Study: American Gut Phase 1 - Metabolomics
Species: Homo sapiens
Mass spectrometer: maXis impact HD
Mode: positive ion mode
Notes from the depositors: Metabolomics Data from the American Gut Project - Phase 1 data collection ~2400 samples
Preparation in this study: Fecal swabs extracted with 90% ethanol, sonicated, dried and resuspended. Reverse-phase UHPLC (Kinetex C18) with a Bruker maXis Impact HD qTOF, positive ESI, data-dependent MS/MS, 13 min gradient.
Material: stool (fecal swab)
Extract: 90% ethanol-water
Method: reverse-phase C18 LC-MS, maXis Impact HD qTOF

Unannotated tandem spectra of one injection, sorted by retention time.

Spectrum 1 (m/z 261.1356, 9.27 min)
146.0800:999 158.0491:714 189.0835:714 200.0902:964 204.1360:643

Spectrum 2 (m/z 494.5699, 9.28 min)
98.9801:156 103.0723:49 187.0343:70 245.9678:58 267.1764:73 453.3412:92 478.4834:44 491.4896:83 492.5420:155 494.5639:999

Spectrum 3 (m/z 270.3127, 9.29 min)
85.1017:111 102.0709:61 127.1431:60 156.0628:61 212.0801:69 213.1126:42 226.2437:42 229.0846:85 231.1430:48 270.3121:999

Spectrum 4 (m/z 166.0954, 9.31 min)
84.0425:44 85.0397:30 112.8510:38 123.0925:19 124.0590:27 124.0848:770 125.0707:111 137.0707:20 148.0789:49 166.0954:999

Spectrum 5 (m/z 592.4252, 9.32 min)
108.0846:108 309.3396:105 310.3098:146 311.3017:213 335.2502:105 573.3705:127 589.3926:191 589.4435:134 589.5594:299 592.4224:999

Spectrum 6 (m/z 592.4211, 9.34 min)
83.0827:85 283.2852:103 309.3268:242 310.3096:242 352.2423:118 365.4186:91 589.3923:315 589.5503:212 590.4523:103 592.4229:999

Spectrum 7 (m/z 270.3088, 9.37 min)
86.1000:64 104.0213:42 149.0667:57 173.0712:50 211.1076:52 214.1185:48 228.1196:44 230.0920:57 230.1404:121 270.3120:999

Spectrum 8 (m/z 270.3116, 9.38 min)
108.0007:56 135.1133:64 158.1483:40 169.0771:46 188.0491:36 212.0321:46 212.0555:34 233.0654:70 270.3142:999

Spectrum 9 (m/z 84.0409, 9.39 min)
81.2457:111 84.0438:999

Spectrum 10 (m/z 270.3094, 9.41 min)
82.0714:666 85.0991:400 97.0994:644 155.0661:377 187.0960:666 225.1040:510 226.2481:488 230.1405:999

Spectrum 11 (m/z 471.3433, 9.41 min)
98.9841:359 155.0059:328 188.0826:312 217.9170:297 230.2489:500 299.2528:999 358.2461:577 428.3739:344 468.5542:422 469.3777:375

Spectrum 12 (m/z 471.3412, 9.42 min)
104.9896:82 105.0692:51 105.9924:68 141.0900:53 168.0332:53 411.3230:62 422.4899:57 468.5323:70 469.2472:123 471.3368:999

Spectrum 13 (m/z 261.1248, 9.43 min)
124.0451:78 133.0653:50 219.0857:75 259.2844:87 261.1277:999

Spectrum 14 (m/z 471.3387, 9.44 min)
104.9893:84 118.0830:38 225.0356:30 242.1149:41 412.3351:30 430.0166:53 437.2569:31 468.5399:46 469.3552:40 471.3389:999

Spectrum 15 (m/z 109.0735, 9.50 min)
93.0443:70 109.0728:999

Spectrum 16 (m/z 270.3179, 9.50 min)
179.1447:44 213.1139:33 230.1296:36 231.1207:33 270.3153:999

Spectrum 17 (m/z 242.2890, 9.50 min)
85.0963:741 105.0443:613 189.9527:999 240.2644:774

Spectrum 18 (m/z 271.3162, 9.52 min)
82.9406:261 85.0985:369 148.0863:206 195.0170:271 207.1237:250 230.0763:185 230.1419:999 243.1149:239 253.2354:206 271.3188:988

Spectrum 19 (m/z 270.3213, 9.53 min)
101.0689:735 109.0973:999 148.0820:793 149.0392:676 155.0799:970 156.0129:705 211.0426:588 229.1206:588 230.1360:881 231.0927:735

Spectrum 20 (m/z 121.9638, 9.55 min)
121.0487:311 121.0779:260 121.9651:311 122.0689:999 122.0939:532

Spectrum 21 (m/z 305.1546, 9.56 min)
91.0526:50 92.0550:36 167.9727:38 170.0285:73 190.0200:38 212.2418:67 234.1808:35 239.1097:38 264.1324:48 305.1545:999

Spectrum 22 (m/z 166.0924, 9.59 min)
83.0604:17 107.9688:16 124.0848:706 125.0731:36 127.0481:17 148.0853:74 149.0752:34 166.0958:999

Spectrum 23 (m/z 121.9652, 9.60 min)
82.0604:120 121.9626:999

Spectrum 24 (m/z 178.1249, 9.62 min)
98.0777:53 119.0451:304 120.0786:56 135.0879:66 178.1212:999

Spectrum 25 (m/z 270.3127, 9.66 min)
101.0650:29 132.9821:36 146.0697:39 148.0799:32 149.0630:38 188.1100:30 228.1207:29 230.1368:23 231.1419:26 270.3116:999

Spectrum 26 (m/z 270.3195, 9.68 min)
80.9443:632 113.1310:999 132.9848:530 153.0025:367 200.1141:326 212.0983:387 228.1912:428 230.1367:979 234.0807:550

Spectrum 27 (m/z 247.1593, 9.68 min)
80.9454:79 124.0841:999 125.0816:69 145.9358:51 148.0822:125 165.1094:127 188.0253:62 189.1093:150 201.9211:67 207.1201:55

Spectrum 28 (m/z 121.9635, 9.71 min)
81.0669:246 121.9645:999

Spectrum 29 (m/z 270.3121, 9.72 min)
85.1002:44 124.1137:45 132.9854:36 149.0726:46 177.7871:40 197.0821:21 205.9659:29 214.2142:30 270.3133:999

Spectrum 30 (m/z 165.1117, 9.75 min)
83.0600:239 84.0428:60 107.0817:51 124.0844:999 125.0711:48 147.0861:101 148.0872:104 149.0638:58 155.1732:69 165.1107:893

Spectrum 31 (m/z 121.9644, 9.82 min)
83.0583:86 121.9659:999

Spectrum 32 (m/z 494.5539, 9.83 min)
90.9691:419 98.9823:678 101.0566:284 158.9628:999 186.1216:432 189.0172:284 190.9005:308 213.0067:259 242.2799:284 490.2429:284

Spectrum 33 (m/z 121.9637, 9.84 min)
80.9412:226 121.9636:999

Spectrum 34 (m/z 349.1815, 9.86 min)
193.1910:73 207.0760:49 330.2668:87 347.1254:52 349.1800:999

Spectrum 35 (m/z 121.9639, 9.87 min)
83.0563:308 96.0811:351 112.1046:298 121.9655:999

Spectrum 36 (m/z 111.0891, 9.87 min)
110.0701:582 111.0540:148 111.0901:999

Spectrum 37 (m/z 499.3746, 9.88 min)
133.0213:335 157.0986:92 226.9479:198 338.8347:83 430.9002:80 496.3292:86 496.5656:160 497.2735:123 497.4643:97 499.3698:999

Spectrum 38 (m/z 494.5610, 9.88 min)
101.0731:44 123.0493:52 133.0240:54 184.8192:46 246.9917:48 271.3245:44 288.9454:58 453.3159:54 475.4080:54 494.5651:999

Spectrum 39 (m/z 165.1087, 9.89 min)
80.9463:50 83.0600:203 124.0614:59 124.0846:590 125.0655:144 125.0887:147 137.1041:84 148.0845:184 163.0815:69 165.1105:999

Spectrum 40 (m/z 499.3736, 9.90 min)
95.0865:72 133.0212:202 295.0499:45 411.3259:56 418.9988:56 451.3597:60 459.3488:41 496.5705:70 497.2122:64 499.3740:999

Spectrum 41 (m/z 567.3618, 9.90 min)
133.0200:220 281.2907:112 282.2789:152 310.3143:146 311.2801:92 499.3739:999 500.3871:172 501.3715:115 565.5020:100 567.3563:286

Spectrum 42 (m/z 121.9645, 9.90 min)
121.9652:999 122.0572:219 122.0938:890

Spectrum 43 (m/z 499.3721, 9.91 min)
117.0813:59 132.9769:61 133.0201:191 147.0128:65 162.9975:57 186.9927:56 226.9538:89 457.3485:57 495.5827:96 499.3732:999

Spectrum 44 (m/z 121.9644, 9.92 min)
106.8769:95 121.9633:999

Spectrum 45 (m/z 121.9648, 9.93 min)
88.8425:372 121.9623:999

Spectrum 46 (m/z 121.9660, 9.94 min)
121.1016:126 121.9647:999 122.0644:63 122.0941:349

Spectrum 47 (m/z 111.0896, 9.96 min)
93.0420:47 95.0527:72 109.0751:57 111.0908:999

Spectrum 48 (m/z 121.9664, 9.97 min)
77.0695:133 94.0629:102 121.9636:999

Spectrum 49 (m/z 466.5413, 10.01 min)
90.9730:107 132.9664:45 226.9496:89 227.9654:43 242.2852:43 294.3174:45 301.9761:43 400.9919:70 407.1902:51 466.5349:999

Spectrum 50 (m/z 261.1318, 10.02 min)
124.0878:80 126.0230:80 220.1115:77 220.1571:53 261.1301:999

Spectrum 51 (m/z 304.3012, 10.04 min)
88.0712:82 91.0505:198 122.0146:88 155.9615:145 168.0400:346 170.0264:119 190.0141:210 212.2350:182 258.0057:145 304.2969:999

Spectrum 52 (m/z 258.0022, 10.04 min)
87.9729:206 90.9758:999 104.0082:130 122.9820:59 147.0132:99 147.0863:71 172.0870:79 185.1201:71 256.1546:93 256.2650:68

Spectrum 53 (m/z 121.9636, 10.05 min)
121.9630:999 122.0598:105 122.0993:213

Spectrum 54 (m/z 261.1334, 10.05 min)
87.9774:973 88.9960:461 126.0234:538 134.0974:512 155.9584:999 156.0100:768 176.0835:717 191.8955:436

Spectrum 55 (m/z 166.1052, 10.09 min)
83.0584:38 84.0428:57 107.0533:49 123.0899:33 124.0840:999 125.0707:124 125.1064:61 148.0846:33 149.0675:35

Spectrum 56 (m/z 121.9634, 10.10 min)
80.9342:96 83.9942:143 121.9648:999

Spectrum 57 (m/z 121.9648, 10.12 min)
121.9637:999 122.0695:300 122.0924:124

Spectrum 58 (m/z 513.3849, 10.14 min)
147.0403:89 251.2402:140 276.9285:96 306.9432:92 311.1664:92 446.9514:86 469.3115:178 476.0523:86 511.3617:103 513.3867:999

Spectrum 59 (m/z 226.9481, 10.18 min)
90.9754:999 158.9596:238 161.0158:60 184.0239:117 184.2020:165 200.1270:60

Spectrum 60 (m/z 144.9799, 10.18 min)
104.0437:56 121.9642:999 131.9598:363 144.9789:233

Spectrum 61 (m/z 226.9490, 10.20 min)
80.9447:110 90.9744:999 91.0723:82 124.0836:120 151.0008:74 158.9617:382 167.1238:82 168.0979:82 184.1998:120 226.9460:84

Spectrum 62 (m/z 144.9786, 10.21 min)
85.0368:46 121.9642:999 131.9601:286 132.9584:31 144.9803:394

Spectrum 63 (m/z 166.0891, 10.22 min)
81.0372:61 84.0380:34 124.0849:999 125.0856:184 135.0540:50 136.9459:29 147.0537:35 148.0845:111 148.1097:29 149.0663:45

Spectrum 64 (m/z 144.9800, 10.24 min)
85.0400:22 121.9636:999 131.9594:298 144.9799:408

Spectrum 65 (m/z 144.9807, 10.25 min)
121.9638:999 131.9597:409 144.9785:426

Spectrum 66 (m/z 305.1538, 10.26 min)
104.0105:60 168.0349:126 169.0357:48 170.0302:69 190.0140:114 204.1747:57 212.2356:148 258.0107:92 303.1355:56 305.1550:999

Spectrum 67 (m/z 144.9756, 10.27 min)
104.0439:29 121.9384:20 121.9640:999 123.9624:40 131.9595:357

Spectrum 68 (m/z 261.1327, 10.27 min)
90.9743:62 158.9636:42 206.0976:64 261.1287:999

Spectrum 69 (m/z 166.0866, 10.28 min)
83.0588:129 91.0563:44 124.0849:999 125.0891:77 148.0877:54 149.0884:52

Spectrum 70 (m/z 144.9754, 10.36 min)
85.0382:40 121.9641:999 123.9651:41 131.9597:284 132.9645:20 133.9583:23

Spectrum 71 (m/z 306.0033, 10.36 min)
90.9760:117 91.0527:317 168.0355:317 170.0313:98 172.0476:107 190.0168:234 212.2386:182 246.0725:117 246.1010:117 304.2988:999

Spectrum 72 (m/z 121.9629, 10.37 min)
121.0726:267 121.9638:999 122.0696:136 122.0959:524

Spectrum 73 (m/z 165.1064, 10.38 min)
83.0566:73 124.0837:999 125.0806:109 147.0831:49 147.1150:47 148.0824:60

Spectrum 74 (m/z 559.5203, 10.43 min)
90.9741:53 202.9853:50 287.1731:59 326.8821:71 331.8798:60 443.9660:60 479.3210:55 515.3222:62 557.3433:68 559.5206:999

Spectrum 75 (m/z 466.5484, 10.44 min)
87.0764:451 90.9731:354 104.0052:451 158.9621:999 170.9597:354 185.0833:387 194.1225:354 215.9921:403 230.2467:354 464.2345:403

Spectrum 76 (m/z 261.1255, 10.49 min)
90.9774:54 91.9784:107 148.0328:59 202.9888:46 206.1164:38 219.0847:50 221.1538:50 246.1637:46 261.1274:999

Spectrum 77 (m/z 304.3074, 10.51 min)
87.9767:455 91.0526:722 104.0040:633 135.0039:415 147.0129:534 168.0107:306 168.0343:999 190.0223:712 191.0187:306 212.2368:900
